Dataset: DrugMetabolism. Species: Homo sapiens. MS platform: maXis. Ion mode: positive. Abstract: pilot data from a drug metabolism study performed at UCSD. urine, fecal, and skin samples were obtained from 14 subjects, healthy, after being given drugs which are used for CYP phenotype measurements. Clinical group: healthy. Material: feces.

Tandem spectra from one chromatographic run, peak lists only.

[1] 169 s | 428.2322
428.229 : 999
180.104 : 246
89.055 : 134
304.132 : 81
426.211 : 80
283.123 : 76
299.097 : 74
413.239 : 67
414.998 : 60
208.013 : 58
410.112 : 56
411.147 : 56
283.003 : 54
276.155 : 52

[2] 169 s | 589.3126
589.311 : 999
586.800 : 180
337.110 : 157
586.301 : 73
89.056 : 59
380.988 : 54
557.966 : 54
587.262 : 51
333.217 : 50
181.058 : 48
197.113 : 48
198.050 : 48
272.093 : 48
465.121 : 48

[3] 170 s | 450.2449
450.244 : 999
448.228 : 153
447.736 : 103
180.106 : 90
168.110 : 62
175.097 : 60
303.171 : 60
447.237 : 60
379.161 : 59
235.133 : 49
291.154 : 49
317.196 : 46
143.086 : 44
302.140 : 44

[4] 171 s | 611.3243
611.322 : 999
608.322 : 365
609.323 : 301
600.342 : 220
608.805 : 181
181.049 : 110
337.101 : 105
89.048 : 93
344.071 : 93
520.149 : 93
420.186 : 86
316.180 : 81
554.206 : 81
307.063 : 78

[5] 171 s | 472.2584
472.255 : 999
133.084 : 112
229.154 : 95
469.244 : 76
469.758 : 57
279.195 : 47
461.268 : 47
217.117 : 44
207.078 : 43
275.089 : 43
387.068 : 43
166.091 : 41
366.160 : 40
413.276 : 38

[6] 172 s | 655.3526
655.350 : 999
337.105 : 969
338.107 : 701
339.113 : 263
652.335 : 260
652.842 : 239
653.356 : 216
89.057 : 165
303.174 : 157
219.131 : 83
644.874 : 83
177.111 : 74
652.890 : 73
406.208 : 71

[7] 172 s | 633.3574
630.331 : 999
89.056 : 903
337.103 : 860
133.087 : 686
630.822 : 504
239.150 : 469
304.175 : 434
382.220 : 417
201.107 : 330
263.172 : 330
461.710 : 330
251.127 : 321
365.136 : 321
372.216 : 321

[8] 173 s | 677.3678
365.136 : 999
337.104 : 652
674.359 : 410
677.364 : 336
366.134 : 131
639.876 : 94
133.087 : 84
327.199 : 82
652.221 : 80
664.563 : 73
640.343 : 71
189.128 : 69
675.357 : 69
263.108 : 67

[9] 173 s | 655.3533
338.108 : 999
337.103 : 841
655.344 : 523
303.172 : 223
89.058 : 155
652.339 : 146
339.112 : 143
133.083 : 121
239.152 : 102
331.200 : 99
653.351 : 79
341.156 : 76
206.117 : 73
634.340 : 73

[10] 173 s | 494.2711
494.274 : 999
492.280 : 156
491.761 : 136
337.100 : 127
333.144 : 97
188.105 : 93
169.051 : 91
394.308 : 88
476.272 : 88
484.549 : 81
277.104 : 72
185.093 : 68
152.045 : 66
483.790 : 64

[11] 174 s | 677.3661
677.366 : 999
365.139 : 786
337.105 : 353
674.364 : 180
674.866 : 130
133.085 : 122
675.365 : 117
166.084 : 84
351.201 : 76
338.106 : 67
379.182 : 60
175.092 : 58
615.250 : 55
177.112 : 54

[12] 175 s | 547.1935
337.106 : 999
338.108 : 163
233.077 : 136
339.113 : 32
267.054 : 28
234.081 : 22
357.088 : 14
285.073 : 12
449.150 : 10

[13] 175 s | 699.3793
699.378 : 999
696.372 : 260
365.018 : 183
696.886 : 130
301.096 : 98
697.376 : 85
133.083 : 80
493.180 : 77
506.139 : 77
230.082 : 74
221.141 : 73
135.063 : 70
283.078 : 67
389.247 : 67

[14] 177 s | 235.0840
233.079 : 999
235.086 : 583
225.121 : 71
212.956 : 63
220.172 : 52
201.128 : 48
105.026 : 46
105.042 : 46
137.096 : 46
187.069 : 44
215.016 : 42
219.141 : 40
213.921 : 36

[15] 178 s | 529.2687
239.103 : 999
529.275 : 161
240.108 : 128
511.261 : 110
386.173 : 56
160.065 : 47
89.055 : 46
337.106 : 46
404.182 : 36
303.168 : 33
224.076 : 32
262.139 : 32
512.254 : 31
207.075 : 29

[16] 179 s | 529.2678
239.103 : 999
240.106 : 210
386.175 : 167
511.247 : 136
404.184 : 125
87.039 : 83
303.166 : 81
225.083 : 79
178.071 : 74
373.167 : 74
387.182 : 74
519.041 : 65
290.085 : 63
402.199 : 63

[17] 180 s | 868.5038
868.505 : 999
866.508 : 17
866.479 : 13
301.159 : 10
155.089 : 9
862.327 : 9
866.160 : 7
854.516 : 7
725.326 : 7
865.555 : 7
167.116 : 7
188.115 : 6
317.997 : 6
373.073 : 6

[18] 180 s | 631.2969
341.140 : 999
342.139 : 377
506.218 : 273
628.253 : 141
304.179 : 135
615.309 : 104
347.903 : 101
352.711 : 101
509.225 : 101
508.804 : 98
422.250 : 95
536.882 : 95
480.505 : 92
611.346 : 92

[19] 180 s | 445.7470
445.747 : 999
233.078 : 290
430.328 : 201
431.224 : 117
398.349 : 90
397.821 : 81
287.192 : 79
161.116 : 75
404.741 : 73
422.706 : 73
437.697 : 73
443.293 : 70
355.156 : 68
224.174 : 66

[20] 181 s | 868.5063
868.505 : 999
780.892 : 44
856.515 : 37
437.238 : 35
555.189 : 35
678.165 : 35
704.178 : 35
802.299 : 35
206.085 : 34
580.261 : 31
865.350 : 31
500.957 : 30
665.422 : 30
710.468 : 30

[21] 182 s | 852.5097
852.507 : 999
850.508 : 21
223.089 : 17
688.437 : 17
210.142 : 15
233.071 : 15
850.212 : 14
556.685 : 14
306.202 : 13
388.225 : 12
440.275 : 12
424.224 : 11
546.144 : 11
689.231 : 11

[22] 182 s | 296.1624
296.161 : 999
124.074 : 752
125.081 : 740
283.141 : 177
126.088 : 157
158.081 : 151
224.127 : 122
285.159 : 122
282.142 : 119
267.059 : 116
279.157 : 105
160.994 : 102
206.085 : 96
266.143 : 96

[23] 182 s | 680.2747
365.139 : 999
337.106 : 432
331.200 : 196
278.120 : 145
303.168 : 142
366.140 : 105
323.110 : 76
338.108 : 74
206.120 : 73
333.208 : 67
324.186 : 65
367.180 : 62
376.729 : 62
486.024 : 62

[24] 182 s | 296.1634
124.074 : 999
296.163 : 628
125.081 : 397
211.122 : 211
285.156 : 171
271.149 : 119
287.156 : 108
239.151 : 105
126.088 : 88
269.131 : 88
285.064 : 86
83.071 : 81
227.172 : 81
126.065 : 79

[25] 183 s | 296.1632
296.163 : 999
124.073 : 794
125.082 : 737
126.086 : 149
211.121 : 93
285.158 : 85
164.068 : 68
225.137 : 61
270.137 : 50
269.133 : 49
234.125 : 43
210.107 : 42
201.101 : 38
250.152 : 38

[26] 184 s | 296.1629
296.163 : 999
124.074 : 985
125.080 : 559
136.089 : 232
267.053 : 199
285.160 : 199
160.994 : 185
269.065 : 170
294.162 : 170
211.121 : 161
125.024 : 137
193.003 : 133
245.090 : 133
211.020 : 128

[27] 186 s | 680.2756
331.201 : 999
365.138 : 869
206.118 : 403
337.105 : 321
332.204 : 255
208.137 : 146
680.275 : 132
329.193 : 130
209.133 : 115
322.116 : 105
366.139 : 105
333.217 : 103
338.104 : 103
555.196 : 84

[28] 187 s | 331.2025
149.058 : 999
208.131 : 486
206.119 : 268
124.071 : 134
331.206 : 131
150.064 : 112
285.183 : 101
159.116 : 93
207.128 : 93
209.132 : 93
148.115 : 90
220.046 : 90
177.094 : 87
193.117 : 87

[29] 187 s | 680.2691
331.201 : 999
365.136 : 593
337.106 : 297
332.207 : 284
208.134 : 261
322.111 : 215
206.120 : 194
329.185 : 189
366.143 : 116
278.119 : 114
207.121 : 79
447.193 : 79
244.136 : 64
338.107 : 64

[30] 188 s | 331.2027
149.057 : 999
206.119 : 370
208.135 : 222
331.201 : 211
134.089 : 87
137.009 : 76
315.670 : 76
237.163 : 72
224.113 : 67
308.028 : 61
236.880 : 59
109.097 : 52
295.195 : 52
311.132 : 52

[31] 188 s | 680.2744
331.202 : 999
365.135 : 383
337.104 : 225
332.207 : 214
322.112 : 201
680.275 : 200
208.132 : 191
278.120 : 178
447.197 : 159
206.118 : 130
307.154 : 82
555.190 : 79
291.170 : 70
366.142 : 67

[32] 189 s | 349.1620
349.165 : 999
347.185 : 163
244.026 : 130
196.097 : 112
315.122 : 100
273.021 : 98
290.105 : 95
211.143 : 86
164.908 : 83
111.078 : 80
176.912 : 80
183.082 : 80
263.036 : 80
333.060 : 80

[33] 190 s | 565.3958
565.391 : 999
563.357 : 183
337.111 : 175
563.320 : 145
563.271 : 62
324.182 : 61
549.151 : 49
551.171 : 49
562.724 : 49
157.101 : 47
222.127 : 47
337.249 : 47
513.286 : 47
356.131 : 46

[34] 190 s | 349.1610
349.164 : 999
163.082 : 194
227.117 : 173
254.205 : 157
271.062 : 157
295.136 : 151
197.049 : 146
261.186 : 146
171.036 : 140
132.063 : 135
135.007 : 135
202.102 : 135
213.015 : 130
329.213 : 124

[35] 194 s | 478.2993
478.298 : 999
380.332 : 438
317.167 : 119
398.345 : 108
303.162 : 85
237.158 : 79
458.244 : 79
475.278 : 74
225.122 : 70
475.221 : 70
298.104 : 68
137.109 : 66
289.130 : 66
259.031 : 62

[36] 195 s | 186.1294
163.113 : 999
186.131 : 260
145.105 : 252
181.125 : 167
164.126 : 136
145.067 : 125
127.096 : 116
182.124 : 116
77.003 : 113
177.059 : 108
89.040 : 88
85.026 : 74
155.034 : 74
128.092 : 71

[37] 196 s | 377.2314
377.228 : 999
137.056 : 326
149.062 : 148
283.043 : 122
357.136 : 119
375.183 : 106
360.151 : 103
181.038 : 97
268.101 : 93
177.057 : 90
325.212 : 90
107.047 : 87
180.071 : 87
201.126 : 84

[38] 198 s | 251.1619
251.165 : 999
182.049 : 233
138.015 : 105
194.052 : 102
135.080 : 79
149.057 : 76
200.970 : 68
93.068 : 63
161.113 : 60
169.097 : 60
238.096 : 60
247.122 : 58
215.091 : 55
189.164 : 52

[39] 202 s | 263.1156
261.109 : 999
263.116 : 256
199.082 : 46
239.107 : 35
199.110 : 34
123.041 : 30
80.944 : 23
212.085 : 23
95.076 : 22
122.077 : 21
227.107 : 20
236.008 : 20
203.178 : 18
161.995 : 17

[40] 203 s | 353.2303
353.231 : 999
351.218 : 62
351.130 : 38
258.095 : 32
286.031 : 28
305.671 : 28
163.158 : 26
253.064 : 26
149.060 : 25
274.176 : 25
209.146 : 24
345.190 : 24
164.109 : 23
148.121 : 22

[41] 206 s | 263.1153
261.111 : 999
263.116 : 227
157.059 : 24
243.046 : 21
223.141 : 20
162.080 : 18
224.133 : 17
207.072 : 17
254.134 : 15
143.107 : 15
169.072 : 14
213.119 : 14
240.161 : 13
245.012 : 13

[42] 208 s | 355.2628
355.268 : 999
247.172 : 147
147.115 : 126
149.132 : 119
335.238 : 119
133.092 : 110
207.136 : 105
235.140 : 94
135.115 : 91
161.129 : 91
236.141 : 80
243.161 : 80
285.141 : 80
228.180 : 70

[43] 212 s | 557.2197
504.312 : 999
505.321 : 520
557.221 : 350
522.324 : 329
379.302 : 220
523.327 : 215
506.321 : 126
325.154 : 112
536.326 : 112
235.134 : 103
518.314 : 100
539.307 : 100
554.294 : 100
317.213 : 97

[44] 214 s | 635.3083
345.145 : 999
635.309 : 401
346.142 : 292
180.100 : 246
633.328 : 142
303.162 : 109
337.105 : 101
264.834 : 91
299.024 : 86
287.095 : 84
406.709 : 84
304.172 : 81
307.195 : 81
511.231 : 81

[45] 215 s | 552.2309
529.215 : 999
493.195 : 444
511.193 : 215
530.217 : 207
549.373 : 148
512.207 : 146
494.203 : 124
395.223 : 105
431.248 : 100
531.211 : 100
357.279 : 75
413.235 : 72
549.321 : 58
337.104 : 57

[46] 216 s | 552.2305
529.214 : 999
511.199 : 279
493.192 : 178
395.223 : 122
512.200 : 120
547.227 : 110
530.209 : 100
413.234 : 98
337.108 : 79
531.205 : 63
549.300 : 62
337.251 : 58
414.242 : 51
549.396 : 50

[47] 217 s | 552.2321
529.214 : 999
511.203 : 299
530.222 : 231
493.194 : 207
413.237 : 203
547.226 : 181
549.277 : 89
531.225 : 86
549.302 : 86
494.205 : 73
549.365 : 72
512.211 : 67
495.203 : 63
357.285 : 61

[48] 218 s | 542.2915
162.111 : 999
542.289 : 227
163.115 : 114
483.230 : 78
539.299 : 62
392.700 : 60
539.206 : 59
345.246 : 55
357.199 : 55
209.155 : 52
498.097 : 51
458.277 : 46
241.175 : 43
272.938 : 43

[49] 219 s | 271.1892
271.190 : 999
224.127 : 204
233.130 : 181
243.132 : 123
242.133 : 110
226.124 : 77
201.094 : 65
232.121 : 65
156.069 : 62
161.131 : 54
248.111 : 50
136.932 : 46
193.193 : 46
215.125 : 46

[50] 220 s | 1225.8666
817.582 : 999
373.275 : 577
818.585 : 524
355.264 : 407
374.278 : 147
819.587 : 139
799.572 : 117
356.267 : 107
391.285 : 57
800.574 : 56
781.561 : 24
820.592 : 21
375.280 : 16
801.579 : 16

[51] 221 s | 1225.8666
817.581 : 999
818.585 : 539
373.275 : 453
355.263 : 248
819.588 : 151
374.278 : 104
799.569 : 99
356.269 : 68
800.573 : 45
391.283 : 42
781.560 : 26
820.594 : 21
375.279 : 17
801.578 : 14

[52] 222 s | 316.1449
149.058 : 999
180.102 : 392
150.063 : 150
303.170 : 143
222.045 : 104
181.101 : 60
255.159 : 53
270.144 : 42
206.078 : 36
235.113 : 35
169.152 : 32
205.135 : 32
264.156 : 31
204.034 : 28

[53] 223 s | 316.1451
149.059 : 999
180.102 : 487
150.060 : 91
229.086 : 81
303.171 : 81
222.042 : 73
181.105 : 68
105.030 : 46
223.046 : 42
304.174 : 39
124.076 : 29
303.198 : 29
112.072 : 28
180.069 : 27

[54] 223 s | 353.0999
353.098 : 999
227.137 : 37
350.136 : 31
231.156 : 29
166.087 : 28
351.241 : 26
282.070 : 24
318.710 : 24
327.024 : 22
238.067 : 21
351.121 : 21
345.171 : 20
351.095 : 20
279.745 : 19

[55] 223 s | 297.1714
180.099 : 999
166.085 : 884
235.132 : 548
154.075 : 415
126.087 : 257
172.085 : 240
164.070 : 150
181.105 : 150
271.145 : 146
291.176 : 136
125.079 : 113
211.127 : 94
127.087 : 85
179.096 : 85

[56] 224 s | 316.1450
149.057 : 999
180.103 : 259
150.061 : 89
229.087 : 72
303.173 : 71
181.101 : 67
105.029 : 65
314.181 : 62
230.087 : 59
213.090 : 44
254.109 : 39
170.083 : 34
228.165 : 34
304.174 : 34

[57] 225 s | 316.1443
149.059 : 999
180.101 : 659
303.172 : 218
240.051 : 88
150.062 : 77
166.085 : 63
242.067 : 56
181.105 : 54
222.031 : 50
258.062 : 44
294.131 : 29
214.874 : 24
254.081 : 24
196.061 : 23

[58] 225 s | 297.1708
166.084 : 999
154.074 : 642
126.088 : 621
180.101 : 604
235.132 : 415
125.081 : 251
124.073 : 236
131.071 : 197
181.108 : 151
291.169 : 121
271.143 : 102
172.092 : 98
179.093 : 83
148.072 : 64

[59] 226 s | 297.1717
166.085 : 999
180.103 : 560
235.131 : 454
154.076 : 440
126.090 : 369
131.072 : 194
172.087 : 156
164.067 : 108
271.139 : 101
181.109 : 86
163.078 : 84
125.084 : 78
167.089 : 76
291.171 : 74

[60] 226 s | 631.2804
631.283 : 999
629.399 : 272
347.121 : 185
365.141 : 152
303.175 : 135
329.115 : 112
506.226 : 106
629.070 : 75
491.006 : 71
629.339 : 71
509.161 : 69
506.174 : 67
508.208 : 67
570.296 : 66

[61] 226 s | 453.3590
325.254 : 999
307.240 : 656
344.268 : 621
343.265 : 423
381.329 : 323
415.302 : 270
326.261 : 212
399.332 : 191
417.336 : 184
199.150 : 180
200.163 : 173
131.088 : 153
308.244 : 153
327.253 : 142

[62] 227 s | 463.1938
463.194 : 999
163.074 : 122
287.204 : 103
460.262 : 77
454.237 : 75
443.275 : 73
461.331 : 73
447.293 : 67
159.031 : 65
279.244 : 62
423.795 : 60
315.189 : 59
447.372 : 59
279.171 : 55

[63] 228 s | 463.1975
463.196 : 999
429.267 : 104
419.210 : 90
442.343 : 88
165.094 : 85
341.160 : 79
373.277 : 79
378.285 : 75
97.095 : 73
382.134 : 73
461.316 : 69
219.019 : 67
221.143 : 67
304.238 : 63

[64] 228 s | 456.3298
456.334 : 999
149.059 : 180
338.112 : 96
245.142 : 89
454.319 : 84
325.257 : 82
183.049 : 77
381.166 : 75
392.698 : 75
253.202 : 72
261.130 : 72
385.967 : 72
145.107 : 70
203.145 : 70

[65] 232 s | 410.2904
410.291 : 999
189.162 : 71
249.189 : 31
207.178 : 30
408.263 : 30
133.099 : 27
152.977 : 25
337.214 : 25
339.284 : 23
165.123 : 23
281.186 : 22
321.109 : 20
377.124 : 20
126.086 : 19

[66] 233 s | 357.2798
357.283 : 999
355.271 : 239
195.137 : 89
161.131 : 87
175.152 : 74
247.148 : 64
337.250 : 64
159.107 : 61
259.085 : 61
167.085 : 59
243.210 : 59
163.150 : 56
165.126 : 56
339.282 : 56

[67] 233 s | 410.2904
410.291 : 999
373.277 : 71
408.242 : 45
137.091 : 44
267.115 : 40
159.080 : 37
392.248 : 36
370.231 : 35
265.106 : 34
358.016 : 32
159.114 : 29
85.025 : 28
189.165 : 27
340.187 : 27

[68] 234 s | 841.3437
841.348 : 999
781.316 : 196
421.256 : 87
721.311 : 87
472.702 : 82
426.794 : 80
518.214 : 75
107.046 : 72
371.189 : 72
377.035 : 72
523.271 : 72
279.137 : 70
619.285 : 70
821.037 : 70

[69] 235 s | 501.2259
142.938 : 999
501.229 : 245
499.184 : 213
445.339 : 124
498.186 : 121
481.268 : 118
463.358 : 115
272.182 : 112
291.161 : 109
382.082 : 106
219.114 : 103
185.152 : 98
184.132 : 95
216.128 : 92

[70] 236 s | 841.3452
841.353 : 999
781.329 : 557
782.328 : 126
721.309 : 90
722.306 : 75
665.565 : 71
811.047 : 63
249.144 : 57
421.205 : 57
518.945 : 55
690.162 : 55
263.154 : 54
221.028 : 52
457.292 : 52

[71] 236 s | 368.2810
368.283 : 999
366.138 : 588
285.060 : 106
112.045 : 100
303.229 : 100
190.167 : 93
300.140 : 90
128.960 : 80
141.016 : 80
147.113 : 80
149.132 : 74
273.060 : 71
297.930 : 71
126.018 : 67

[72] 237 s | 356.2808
356.279 : 999
297.207 : 132
85.023 : 87
298.209 : 72
161.148 : 44
354.267 : 41
337.245 : 35
256.070 : 33
85.060 : 32
286.120 : 32
289.104 : 32
124.117 : 30
153.166 : 30
283.022 : 28

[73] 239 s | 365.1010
365.101 : 999
223.062 : 103
151.096 : 97
137.060 : 94
201.003 : 94
244.090 : 91
180.989 : 74
285.164 : 74
321.693 : 74
201.068 : 65
265.143 : 65
347.227 : 65
363.258 : 65
318.120 : 61

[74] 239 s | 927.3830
927.382 : 999
867.364 : 112
535.341 : 80
864.510 : 79
325.091 : 67
807.331 : 67
863.670 : 67
171.074 : 64
480.232 : 64
533.301 : 64
868.366 : 64
757.016 : 62
571.040 : 60
772.191 : 60

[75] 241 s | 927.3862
927.384 : 999
867.369 : 255
868.360 : 140
616.271 : 54
513.362 : 45
588.333 : 42
218.124 : 40
373.202 : 40
549.064 : 40
689.561 : 40
866.494 : 39
621.996 : 37
567.265 : 36
611.127 : 36

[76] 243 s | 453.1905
453.193 : 999
397.287 : 168
406.306 : 152
209.154 : 112
451.300 : 109
163.118 : 103
295.982 : 100
148.063 : 93
149.062 : 93
232.998 : 90
393.180 : 90
433.269 : 90
433.044 : 87
417.303 : 81

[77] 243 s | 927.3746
927.378 : 999
867.364 : 185
869.358 : 162
357.284 : 103
444.253 : 101
628.288 : 88
868.387 : 86
533.302 : 78
535.277 : 78
663.468 : 69
299.143 : 67
536.277 : 67
808.375 : 67
539.301 : 65

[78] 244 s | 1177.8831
357.280 : 999
785.591 : 342
358.283 : 263
375.290 : 225
786.594 : 177
376.294 : 63
787.597 : 50
749.569 : 41
393.302 : 40
359.286 : 34
767.577 : 30
339.270 : 24
750.572 : 14
394.309 : 13

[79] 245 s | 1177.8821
357.280 : 999
785.593 : 364
358.283 : 279
375.290 : 253
786.597 : 178
376.293 : 64
787.604 : 58
749.577 : 43
393.302 : 41
359.287 : 39
339.271 : 24
750.573 : 20
767.590 : 18
768.584 : 17

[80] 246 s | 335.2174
335.222 : 999
149.058 : 136
318.209 : 65
145.100 : 49
195.039 : 44
149.112 : 43
333.187 : 43
150.059 : 40
316.143 : 40
167.991 : 36
208.177 : 36
249.106 : 36
133.100 : 35
195.101 : 33

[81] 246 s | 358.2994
85.025 : 999
247.169 : 982
215.179 : 905
339.267 : 896
195.138 : 799
299.221 : 792
221.153 : 726
275.201 : 497
135.114 : 488
149.130 : 469
161.131 : 463
163.148 : 446
201.163 : 410
163.074 : 369

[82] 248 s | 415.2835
415.287 : 999
397.308 : 418
398.314 : 171
149.057 : 151
215.174 : 116
200.158 : 105
413.277 : 103
175.144 : 98
413.302 : 96
399.313 : 88
262.111 : 79
227.179 : 77
413.350 : 76
358.282 : 70

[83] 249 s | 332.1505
149.058 : 999
150.062 : 103
105.030 : 93
197.011 : 26
267.054 : 19
179.003 : 18
285.064 : 17
160.990 : 16
215.022 : 12
273.075 : 11
151.064 : 10

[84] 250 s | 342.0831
149.058 : 999
283.028 : 891
105.031 : 703
265.015 : 217
342.083 : 194
238.999 : 186
284.029 : 140
285.028 : 128
340.116 : 106
281.030 : 76
220.989 : 65
163.075 : 60
182.972 : 58
150.061 : 54

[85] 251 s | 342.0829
149.059 : 999
283.027 : 810
105.030 : 645
342.083 : 266
265.015 : 228
163.075 : 170
238.999 : 168
150.061 : 158
284.029 : 126
212.986 : 120
340.118 : 95
285.038 : 90
106.032 : 63
267.016 : 54

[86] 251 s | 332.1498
149.058 : 999
150.063 : 141
105.031 : 93
197.009 : 21
160.988 : 21
179.003 : 17
215.018 : 13
267.048 : 11
249.042 : 11
273.080 : 11
106.033 : 10

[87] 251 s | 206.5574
105.030 : 999
195.052 : 435
197.012 : 254
204.050 : 163
106.036 : 160
95.081 : 97
195.104 : 91
182.097 : 88
161.996 : 72
97.091 : 69
110.069 : 53
168.986 : 50

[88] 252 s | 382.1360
382.136 : 999
365.319 : 460
133.099 : 91
366.329 : 91
185.133 : 72
367.334 : 65
368.166 : 59
364.168 : 53
331.197 : 52
345.168 : 49
253.197 : 48
267.104 : 46
127.121 : 45
362.704 : 45

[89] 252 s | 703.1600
407.059 : 999
408.064 : 311
409.055 : 305
701.370 : 176
703.165 : 176
411.054 : 127
389.048 : 122
391.053 : 116
430.061 : 114
387.192 : 101
160.986 : 95
337.109 : 95
460.303 : 92
700.317 : 80

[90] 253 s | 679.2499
365.137 : 999
337.104 : 489
366.138 : 253
338.111 : 97
263.235 : 58
367.138 : 58
677.449 : 56
337.062 : 32
552.631 : 32
347.175 : 30
363.125 : 30
364.123 : 30
281.258 : 29
362.957 : 28

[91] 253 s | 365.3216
365.324 : 999
335.147 : 597
353.163 : 546
231.213 : 505
239.127 : 319
351.031 : 319
358.177 : 309
91.053 : 299
272.090 : 288
334.096 : 288
137.129 : 278
297.256 : 257
239.180 : 247
107.079 : 237
